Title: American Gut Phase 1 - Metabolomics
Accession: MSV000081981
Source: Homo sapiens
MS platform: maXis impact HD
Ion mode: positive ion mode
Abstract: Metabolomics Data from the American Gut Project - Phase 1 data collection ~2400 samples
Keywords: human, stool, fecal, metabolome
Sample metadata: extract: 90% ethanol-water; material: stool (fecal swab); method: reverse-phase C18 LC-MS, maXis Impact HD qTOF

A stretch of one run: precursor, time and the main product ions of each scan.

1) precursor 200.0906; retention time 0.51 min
-----
	200.0882 -> 1.00
	176.9693 -> 0.17
	159.0563 -> 0.15
	183.1035 -> 0.13
	155.0962 -> 0.11
	153.0428 -> 0.10
	177.9690 -> 0.08
	158.0871 -> 0.08
	158.9613 -> 0.08
	157.9881 -> 0.07
	197.0235 -> 0.07
	114.9699 -> 0.06
	197.0981 -> 0.06
	153.9511 -> 0.05
-----

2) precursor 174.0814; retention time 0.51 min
-----
	174.0831 -> 1.00
	151.9604 -> 0.14
	155.9733 -> 0.09
	131.9301 -> 0.08
-----

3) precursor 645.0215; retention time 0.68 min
-----
	585.9120 -> 1.00
	586.9813 -> 0.87
	542.9899 -> 0.77
	570.0141 -> 0.75
	515.3076 -> 0.60
	634.6662 -> 0.60
	125.0316 -> 0.58
	535.9349 -> 0.58
	314.1436 -> 0.52
	456.8574 -> 0.52
	245.9305 -> 0.48
	589.9879 -> 0.48
	631.0314 -> 0.48
	482.8653 -> 0.46
-----

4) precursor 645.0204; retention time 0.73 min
-----
	645.0139 -> 1.00
	548.2303 -> 0.54
	578.0239 -> 0.52
	370.0653 -> 0.48
	447.0521 -> 0.41
	404.0022 -> 0.38
	523.9246 -> 0.36
	636.1797 -> 0.36
	507.1031 -> 0.32
	545.5540 -> 0.32
	548.9904 -> 0.30
-----

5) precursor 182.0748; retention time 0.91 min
-----
	159.9681 -> 1.00
	182.0758 -> 0.51
	97.9680 -> 0.38
	113.9603 -> 0.36
	141.9593 -> 0.26
	157.9755 -> 0.12
	171.0139 -> 0.12
	160.9794 -> 0.11
	111.9668 -> 0.10
	177.9801 -> 0.09
	115.9984 -> 0.08
	149.9822 -> 0.07
	178.9839 -> 0.07
	161.9734 -> 0.06
-----

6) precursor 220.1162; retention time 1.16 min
-----
	220.1165 -> 1.00
	90.0533 -> 0.35
	202.1088 -> 0.27
	142.0896 -> 0.09
	184.0905 -> 0.07
	178.0537 -> 0.07
	124.0790 -> 0.06
	84.9503 -> 0.06
	180.9482 -> 0.05
	151.0327 -> 0.05
	204.1273 -> 0.05
	201.9652 -> 0.04
	198.9527 -> 0.04
	87.0827 -> 0.04
-----

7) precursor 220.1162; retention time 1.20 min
-----
	220.1184 -> 1.00
	90.0549 -> 0.18
	116.0348 -> 0.15
	142.0869 -> 0.12
	174.9431 -> 0.11
	180.9450 -> 0.10
	213.7905 -> 0.09
	187.9962 -> 0.09
	197.0324 -> 0.08
	85.0588 -> 0.08
	135.0442 -> 0.08
	95.0474 -> 0.07
	113.0445 -> 0.07
	124.0740 -> 0.07
-----

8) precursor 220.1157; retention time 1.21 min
-----
	220.1169 -> 1.00
	202.1075 -> 0.28
	90.0532 -> 0.27
	184.0973 -> 0.14
	98.0223 -> 0.07
	124.0698 -> 0.06
	146.0090 -> 0.06
	103.0755 -> 0.05
	142.0853 -> 0.05
	205.1903 -> 0.05
	156.0979 -> 0.04
	198.9567 -> 0.04
	119.0502 -> 0.04
	218.1038 -> 0.04
-----

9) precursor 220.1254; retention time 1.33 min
-----
	90.0515 -> 1.00
	202.1026 -> 0.90
	184.0909 -> 0.63
	216.9617 -> 0.38
	132.1026 -> 0.35
	166.0773 -> 0.34
	91.0412 -> 0.33
	193.0665 -> 0.31
	185.0979 -> 0.30
	116.0324 -> 0.28
	172.9400 -> 0.26
	113.0614 -> 0.25
	115.9346 -> 0.24
	135.9464 -> 0.24
-----

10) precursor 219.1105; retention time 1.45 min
-----
	219.1101 -> 1.00
	217.1037 -> 0.98
	176.9876 -> 0.20
	185.9505 -> 0.19
	201.0001 -> 0.19
	125.9882 -> 0.18
	128.0004 -> 0.18
	194.9619 -> 0.13
	195.0162 -> 0.13
	212.9894 -> 0.13
	103.0755 -> 0.12
	154.0829 -> 0.11
	204.1210 -> 0.09
-----

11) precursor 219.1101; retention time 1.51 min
-----
	219.1121 -> 1.00
	217.1042 -> 0.80
	141.0022 -> 0.62
	168.0307 -> 0.62
	97.9893 -> 0.54
	178.9001 -> 0.54
	203.0499 -> 0.52
	191.0524 -> 0.50
	194.9452 -> 0.50
	175.0344 -> 0.44
	194.0569 -> 0.36
	195.0136 -> 0.36
	85.0284 -> 0.32
-----

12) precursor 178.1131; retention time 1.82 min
-----
	119.0469 -> 1.00
	152.0326 -> 0.39
	154.0389 -> 0.35
	172.9581 -> 0.35
	133.0844 -> 0.27
	149.0194 -> 0.21
-----

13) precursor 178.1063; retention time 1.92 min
-----
	119.0480 -> 1.00
	91.0538 -> 0.32
	142.9899 -> 0.27
	89.0575 -> 0.17
	120.0492 -> 0.10
-----

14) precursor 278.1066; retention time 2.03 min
-----
	276.1092 -> 1.00
	165.0579 -> 0.25
	163.0228 -> 0.25
	275.1276 -> 0.24
	142.0465 -> 0.19
	275.0515 -> 0.18
	249.0383 -> 0.18
	171.1387 -> 0.17
	188.0371 -> 0.16
	197.0134 -> 0.14
	212.9495 -> 0.14
	155.0856 -> 0.13
	184.9113 -> 0.13
	151.0360 -> 0.11
-----

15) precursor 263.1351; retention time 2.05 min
-----
	261.1300 -> 1.00
	263.1359 -> 0.35
	261.0919 -> 0.03
	163.0253 -> 0.02
-----

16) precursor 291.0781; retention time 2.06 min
-----
	291.0782 -> 1.00
	289.0884 -> 0.53
	265.0949 -> 0.22
	247.0874 -> 0.11
	239.0810 -> 0.08
	207.0527 -> 0.08
	169.0379 -> 0.07
	97.0577 -> 0.07
	246.1251 -> 0.07
	231.0784 -> 0.06
	176.9879 -> 0.06
	156.9800 -> 0.06
	212.9536 -> 0.06
	241.0387 -> 0.06
-----

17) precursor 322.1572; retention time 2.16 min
-----
	303.1393 -> 1.00
	322.1539 -> 0.52
	304.1501 -> 0.16
	182.0824 -> 0.10
	320.1412 -> 0.08
	309.0353 -> 0.07
	164.0688 -> 0.06
	262.0335 -> 0.06
	295.9100 -> 0.05
	115.0934 -> 0.05
	240.0874 -> 0.05
	268.0885 -> 0.05
	305.1508 -> 0.05
	319.1135 -> 0.04
-----

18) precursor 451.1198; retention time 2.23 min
-----
	451.1190 -> 1.00
	371.1674 -> 0.11
	331.1895 -> 0.09
	332.1903 -> 0.09
	386.7981 -> 0.08
	97.0679 -> 0.07
	273.1556 -> 0.06
	240.1433 -> 0.06
	400.1484 -> 0.06
	435.1276 -> 0.06
	245.9308 -> 0.05
	430.7361 -> 0.05
	126.0458 -> 0.05
	269.9364 -> 0.05
-----

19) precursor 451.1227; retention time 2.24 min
-----
	451.1238 -> 1.00
	283.1124 -> 0.09
	449.1437 -> 0.08
	117.1012 -> 0.08
	333.1707 -> 0.06
	81.0341 -> 0.05
	425.0300 -> 0.05
	109.0038 -> 0.05
	369.0965 -> 0.05
	281.0278 -> 0.05
	208.0894 -> 0.04
	216.0530 -> 0.04
	304.1435 -> 0.04
	142.9360 -> 0.04
-----

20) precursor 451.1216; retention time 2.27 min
-----
	451.1237 -> 1.00
	331.1651 -> 0.20
	371.1627 -> 0.11
	372.2439 -> 0.09
	426.4985 -> 0.08
	256.8898 -> 0.07
	360.0386 -> 0.07
	317.1930 -> 0.07
	234.0751 -> 0.07
	321.1135 -> 0.06
	205.0756 -> 0.06
	390.3588 -> 0.06
	423.0693 -> 0.06
	331.0697 -> 0.06
-----

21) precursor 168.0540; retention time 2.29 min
-----
	168.0540 -> 1.00
	139.0517 -> 0.15
	84.9573 -> 0.11
	126.0445 -> 0.09
	163.0316 -> 0.05
	113.0379 -> 0.04
	148.0561 -> 0.04
	162.0062 -> 0.04
	133.0502 -> 0.02
	156.0466 -> 0.02
	116.9670 -> 0.02
	139.0737 -> 0.02
	100.9893 -> 0.02
	146.0432 -> 0.02
-----

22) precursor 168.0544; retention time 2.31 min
-----
	168.0545 -> 1.00
	148.0567 -> 0.12
	139.0525 -> 0.11
	135.0507 -> 0.05
	155.0463 -> 0.04
	126.0431 -> 0.04
	113.0370 -> 0.03
	162.0033 -> 0.03
	117.0420 -> 0.02
	163.0615 -> 0.02
	122.0427 -> 0.02
	160.9966 -> 0.02
	96.0713 -> 0.02
	84.9542 -> 0.02
-----

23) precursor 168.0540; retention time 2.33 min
-----
	168.0548 -> 1.00
	139.0511 -> 0.28
	148.0567 -> 0.21
	84.9597 -> 0.09
	126.0436 -> 0.08
	135.0478 -> 0.08
	146.0428 -> 0.08
	163.0303 -> 0.05
	155.0486 -> 0.05
	145.0579 -> 0.04
	154.0528 -> 0.04
	142.1215 -> 0.03
	159.0277 -> 0.03
	149.0578 -> 0.03
-----

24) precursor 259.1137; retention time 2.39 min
-----
	259.1164 -> 1.00
	250.1089 -> 0.12
	98.9739 -> 0.11
	127.1139 -> 0.10
	186.0964 -> 0.09
	254.9587 -> 0.09
	143.0842 -> 0.09
	185.9836 -> 0.08
	139.0769 -> 0.08
	154.9467 -> 0.08
	202.0537 -> 0.07
	180.0960 -> 0.06
	253.0298 -> 0.06
	98.0576 -> 0.05
-----

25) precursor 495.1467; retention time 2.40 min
-----
	495.1490 -> 1.00
	375.1983 -> 0.12
	158.1134 -> 0.04
	180.0974 -> 0.04
	99.0814 -> 0.03
	354.0388 -> 0.03
	375.1180 -> 0.03
	132.1033 -> 0.03
	471.1069 -> 0.03
	214.0705 -> 0.03
	416.8508 -> 0.03
	493.1684 -> 0.03
	419.1613 -> 0.03
	306.9387 -> 0.03
-----

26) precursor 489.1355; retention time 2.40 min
-----
	489.1290 -> 1.00
	393.2083 -> 0.79
	251.0797 -> 0.27
	207.0554 -> 0.23
	409.1834 -> 0.21
	487.1043 -> 0.13
	394.2098 -> 0.12
	487.3029 -> 0.12
	150.0896 -> 0.10
	487.1891 -> 0.10
	201.0119 -> 0.09
	207.9443 -> 0.08
	177.0390 -> 0.08
	423.2260 -> 0.08
-----

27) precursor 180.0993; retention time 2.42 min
-----
	180.1011 -> 1.00
	178.1224 -> 0.10
	123.1169 -> 0.09
	108.0496 -> 0.07
	152.9548 -> 0.07
	115.0544 -> 0.06
-----

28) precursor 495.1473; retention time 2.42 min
-----
	495.1477 -> 1.00
	375.1947 -> 0.12
	180.0970 -> 0.08
	181.1036 -> 0.04
	124.9999 -> 0.04
	198.1069 -> 0.03
	234.0696 -> 0.03
	337.2027 -> 0.03
	327.1451 -> 0.03
	77.0387 -> 0.02
	413.1711 -> 0.02
	291.1675 -> 0.02
	440.9592 -> 0.02
	493.1958 -> 0.02
-----

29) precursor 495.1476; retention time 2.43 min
-----
	495.1465 -> 1.00
	493.2249 -> 0.11
	375.2059 -> 0.11
	354.1805 -> 0.07
	125.0011 -> 0.07
	175.1465 -> 0.07
	223.0052 -> 0.07
	451.0843 -> 0.07
	255.0697 -> 0.06
	324.8824 -> 0.06
	368.0670 -> 0.06
	256.0627 -> 0.06
	334.8152 -> 0.06
	402.4580 -> 0.06
-----

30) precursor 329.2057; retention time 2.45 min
-----
	133.0853 -> 1.00
	89.0591 -> 0.98
	327.2011 -> 0.98
	177.1120 -> 0.31
	221.1371 -> 0.09
	283.1735 -> 0.08
	134.0897 -> 0.07
	178.1162 -> 0.06
	239.1466 -> 0.06
	90.0627 -> 0.06
	329.2076 -> 0.03
	107.0687 -> 0.03
	195.1193 -> 0.03
	87.0429 -> 0.03
-----

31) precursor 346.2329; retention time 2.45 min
-----
	327.2009 -> 1.00
	89.0588 -> 0.40
	133.0851 -> 0.38
	328.2040 -> 0.28
	177.1112 -> 0.18
	344.2273 -> 0.07
	329.2058 -> 0.05
	239.1486 -> 0.05
	134.0900 -> 0.04
	221.1389 -> 0.04
	283.1742 -> 0.03
	90.0627 -> 0.02
	183.0773 -> 0.02
	178.1153 -> 0.02
-----

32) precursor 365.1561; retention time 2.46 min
-----
	363.1624 -> 1.00
	365.1581 -> 0.31
	305.1567 -> 0.15
-----

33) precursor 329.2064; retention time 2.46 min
-----
	133.0852 -> 1.00
	327.2012 -> 0.96
	89.0591 -> 0.94
	177.1119 -> 0.43
	221.1372 -> 0.09
	283.1748 -> 0.08
	134.0884 -> 0.08
	239.1478 -> 0.08
	178.1147 -> 0.06
	90.0612 -> 0.05
	329.2079 -> 0.03
	107.0701 -> 0.03
	87.0437 -> 0.03
-----

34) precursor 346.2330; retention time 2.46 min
-----
	327.2012 -> 1.00
	133.0852 -> 0.44
	89.0596 -> 0.41
	328.2050 -> 0.28
	177.1115 -> 0.18
	344.2280 -> 0.07
	329.2072 -> 0.05
	221.1372 -> 0.04
	134.0899 -> 0.04
	183.0772 -> 0.04
	239.1481 -> 0.03
	283.1763 -> 0.03
	90.0623 -> 0.02
-----

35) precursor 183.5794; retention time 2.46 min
-----
	161.0639 -> 1.00
	139.0504 -> 0.20
	163.0317 -> 0.19
	181.0391 -> 0.19
	148.0586 -> 0.16
	145.0137 -> 0.15
	159.9673 -> 0.14
	126.0451 -> 0.11
	137.0125 -> 0.07
	119.0003 -> 0.05
	181.8849 -> 0.05
	162.0715 -> 0.05
	140.0483 -> 0.04
	149.0978 -> 0.04
-----

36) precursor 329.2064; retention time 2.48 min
-----
	133.0853 -> 1.00
	327.2009 -> 0.93
	89.0589 -> 0.87
	177.1113 -> 0.40
	134.0894 -> 0.11
	239.1477 -> 0.10
	221.1398 -> 0.06
	90.0631 -> 0.06
	283.1738 -> 0.05
	178.1147 -> 0.05
	195.1208 -> 0.03
	329.2065 -> 0.03
	107.0679 -> 0.03
	265.1609 -> 0.02
-----

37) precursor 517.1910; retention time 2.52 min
-----
	437.2327 -> 1.00
	438.2408 -> 0.29
	439.2385 -> 0.22
	470.1476 -> 0.09
	361.0526 -> 0.09
	196.7670 -> 0.07
	321.1731 -> 0.07
	504.9081 -> 0.07
	438.5070 -> 0.06
	257.0221 -> 0.06
	448.9206 -> 0.05
	224.0083 -> 0.05
	316.9319 -> 0.05
	435.0237 -> 0.05
-----

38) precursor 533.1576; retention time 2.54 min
-----
	437.2366 -> 1.00
	533.1557 -> 0.40
	438.2383 -> 0.27
	451.2115 -> 0.16
	453.2048 -> 0.12
	531.2191 -> 0.09
	307.0764 -> 0.06
	177.0994 -> 0.05
	434.3018 -> 0.05
	449.0638 -> 0.05
	192.1369 -> 0.05
	284.1366 -> 0.04
	438.1872 -> 0.04
	185.0285 -> 0.04
-----

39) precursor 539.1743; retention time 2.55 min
-----
	539.1719 -> 1.00
	419.2266 -> 0.16
	89.0590 -> 0.08
	537.1477 -> 0.08
	420.2259 -> 0.07
	439.2355 -> 0.07
	437.2382 -> 0.07
	437.2896 -> 0.06
	181.0173 -> 0.05
	537.2226 -> 0.05
	504.2442 -> 0.05
	536.3135 -> 0.05
	426.4579 -> 0.04
	475.2371 -> 0.04
-----

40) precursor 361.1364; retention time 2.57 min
-----
	361.1329 -> 1.00
	305.1565 -> 0.38
	160.1287 -> 0.36
	159.0043 -> 0.24
	227.1075 -> 0.22
	134.9928 -> 0.22
	209.0435 -> 0.21
	322.9958 -> 0.21
	94.0709 -> 0.20
	325.1114 -> 0.20
	181.0941 -> 0.20
	245.0633 -> 0.19
	315.1841 -> 0.18
	132.0710 -> 0.17
-----

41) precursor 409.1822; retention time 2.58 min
-----
	409.1833 -> 1.00
	407.1881 -> 0.26
	180.1094 -> 0.02
	290.9621 -> 0.02
	251.7314 -> 0.02
	403.0884 -> 0.02
	168.8781 -> 0.02
	363.0266 -> 0.02
	233.1364 -> 0.01
	352.2334 -> 0.01
	178.1591 -> 0.01
	319.1349 -> 0.01
	305.1574 -> 0.01
	331.0114 -> 0.01
-----

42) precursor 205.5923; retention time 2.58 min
-----
	183.0780 -> 1.00
	161.0638 -> 0.46
	139.0511 -> 0.21
	148.0567 -> 0.21
	163.0278 -> 0.18
	181.0361 -> 0.16
	126.0441 -> 0.12
	119.0045 -> 0.10
	189.0426 -> 0.10
	146.0203 -> 0.07
	182.0710 -> 0.06
	203.9705 -> 0.05
	184.0772 -> 0.05
	147.0033 -> 0.05
-----

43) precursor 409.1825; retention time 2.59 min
-----
	409.1819 -> 1.00
	407.1889 -> 0.69
	349.1841 -> 0.06
	251.0777 -> 0.02
-----

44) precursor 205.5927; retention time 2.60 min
-----
	183.0778 -> 1.00
	161.0646 -> 0.58
	163.0276 -> 0.18
	126.0452 -> 0.16
	139.0519 -> 0.15
	145.0174 -> 0.14
	148.0555 -> 0.12
	184.0779 -> 0.07
	181.0412 -> 0.07
	189.0415 -> 0.06
	190.1213 -> 0.04
	199.9810 -> 0.04
	118.9998 -> 0.03
-----

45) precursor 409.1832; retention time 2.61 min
-----
	407.1887 -> 1.00
	349.1821 -> 0.11
	409.1868 -> 0.11
-----

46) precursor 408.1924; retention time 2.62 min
-----
	408.1919 -> 1.00
	349.1833 -> 0.47
	350.1865 -> 0.07
-----

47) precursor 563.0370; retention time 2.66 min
-----
	293.0127 -> 1.00
	481.2651 -> 0.38
	295.0085 -> 0.18
	294.0144 -> 0.10
	482.2729 -> 0.08
	271.0239 -> 0.05
	479.3145 -> 0.05
	483.1667 -> 0.05
	543.3066 -> 0.05
	311.0253 -> 0.04
	518.9808 -> 0.04
	239.0370 -> 0.04
	241.9925 -> 0.04
	292.9620 -> 0.04
-----

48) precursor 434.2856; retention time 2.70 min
-----
	415.2537 -> 1.00
	133.0854 -> 0.38
	89.0591 -> 0.35
	432.2803 -> 0.32
	177.1117 -> 0.20
	416.2568 -> 0.19
	221.1377 -> 0.06
	227.1034 -> 0.05
	417.2595 -> 0.04
	371.2271 -> 0.03
	265.1649 -> 0.03
	327.2003 -> 0.03
	134.0890 -> 0.02
	283.1730 -> 0.02
-----

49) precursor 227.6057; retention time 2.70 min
-----
	205.0914 -> 1.00
	207.0545 -> 0.74
	183.0786 -> 0.54
	161.0649 -> 0.49
	163.0272 -> 0.33
	145.0175 -> 0.19
	139.0505 -> 0.15
	189.0425 -> 0.14
	181.0387 -> 0.12
	225.0640 -> 0.07
	148.0580 -> 0.07
	196.0862 -> 0.07
	126.0417 -> 0.06
	137.0150 -> 0.05
-----

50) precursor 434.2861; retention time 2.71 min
-----
	415.2540 -> 1.00
	133.0856 -> 0.37
	89.0591 -> 0.35
	432.2804 -> 0.32
	416.2581 -> 0.21
	177.1118 -> 0.21
	227.1040 -> 0.07
	221.1380 -> 0.05
	417.2611 -> 0.05
	371.2284 -> 0.04
	327.2004 -> 0.03
	134.0887 -> 0.03
	178.1145 -> 0.02
	265.1660 -> 0.02
-----

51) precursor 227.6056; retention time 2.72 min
-----
	205.0914 -> 1.00
	207.0533 -> 0.55
	183.0785 -> 0.51
	161.0656 -> 0.41
	163.0270 -> 0.30
	189.0425 -> 0.25
	145.0153 -> 0.19
	139.0521 -> 0.16
	225.0638 -> 0.16
	181.0368 -> 0.10
	174.0735 -> 0.09
	206.0886 -> 0.09
	126.0464 -> 0.06
	208.0581 -> 0.05
-----

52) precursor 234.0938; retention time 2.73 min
-----
	234.0933 -> 1.00
	183.0772 -> 0.58
	161.0642 -> 0.37
	163.0280 -> 0.11
	139.0520 -> 0.09
	205.0929 -> 0.08
	146.0444 -> 0.07
	207.0553 -> 0.07
	205.0178 -> 0.07
	168.0584 -> 0.06
	159.0482 -> 0.06
	190.0658 -> 0.06
	174.0719 -> 0.06
	189.0404 -> 0.06
-----

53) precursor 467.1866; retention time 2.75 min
-----
	465.1938 -> 1.00
	407.1895 -> 0.14
	467.1873 -> 0.12
	349.1834 -> 0.06
	408.1921 -> 0.03
-----

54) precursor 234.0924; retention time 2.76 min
-----
	234.0919 -> 1.00
	205.0910 -> 0.35
	161.0651 -> 0.20
	177.0461 -> 0.18
	137.0356 -> 0.17
	163.0268 -> 0.16
	185.0715 -> 0.13
	138.0194 -> 0.13
	212.0826 -> 0.13
	183.0843 -> 0.13
	135.1121 -> 0.12
	147.0336 -> 0.12
	135.0552 -> 0.11
	139.0522 -> 0.11
-----

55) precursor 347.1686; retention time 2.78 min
-----
	347.1669 -> 1.00
	345.1541 -> 0.14
	187.0434 -> 0.06
	325.0245 -> 0.05
	293.1432 -> 0.05
	284.0953 -> 0.05
	163.0717 -> 0.04
	286.0815 -> 0.04
	327.0523 -> 0.04
	345.2047 -> 0.04
	226.0683 -> 0.04
	287.1077 -> 0.04
	307.0021 -> 0.04
	327.1505 -> 0.04
-----

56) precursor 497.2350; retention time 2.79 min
-----
	497.2350 -> 1.00
	495.2402 -> 0.08
	265.1072 -> 0.01
	495.1913 -> 0.01
	468.0470 -> 0.01
	309.1753 -> 0.01
	128.9662 -> 0.01
	431.0805 -> 0.01
	133.9693 -> 0.01
	416.0567 -> 0.01
	191.0809 -> 0.01
	455.4634 -> 0.01
	480.0955 -> 0.01
	267.1213 -> 0.01
-----

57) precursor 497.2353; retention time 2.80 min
-----
	497.2341 -> 1.00
	495.2398 -> 0.15
	437.2315 -> 0.03
	277.0999 -> 0.01
	278.1054 -> 0.01
	143.0740 -> 0.01
	265.1006 -> 0.01
	494.8218 -> 0.01
	352.1707 -> 0.01
	412.1869 -> 0.01
	400.1671 -> 0.01
	171.0670 -> 0.01
	266.1132 -> 0.01
	225.0744 -> 0.01
-----

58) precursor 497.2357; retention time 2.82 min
-----
	495.2409 -> 1.00
	497.2376 -> 0.15
	437.2360 -> 0.13
-----

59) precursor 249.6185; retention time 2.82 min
-----
	227.1028 -> 1.00
	207.0533 -> 0.95
	233.0682 -> 0.69
	205.0911 -> 0.55
	161.0650 -> 0.47
	163.0288 -> 0.41
	183.0770 -> 0.34
	189.0434 -> 0.28
	145.0167 -> 0.22
	196.0856 -> 0.17
	225.0649 -> 0.16
	174.0714 -> 0.15
	148.0574 -> 0.11
	230.0494 -> 0.10
-----

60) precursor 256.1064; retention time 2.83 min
-----
	256.1046 -> 1.00
	205.0906 -> 0.36
	146.0404 -> 0.25
	161.0639 -> 0.23
	139.0509 -> 0.18
	174.0719 -> 0.13
	182.0590 -> 0.12
	225.0877 -> 0.11
	183.0765 -> 0.11
	168.0592 -> 0.10
	227.1080 -> 0.07
	234.0941 -> 0.07
	133.0164 -> 0.07
	221.0696 -> 0.07
-----
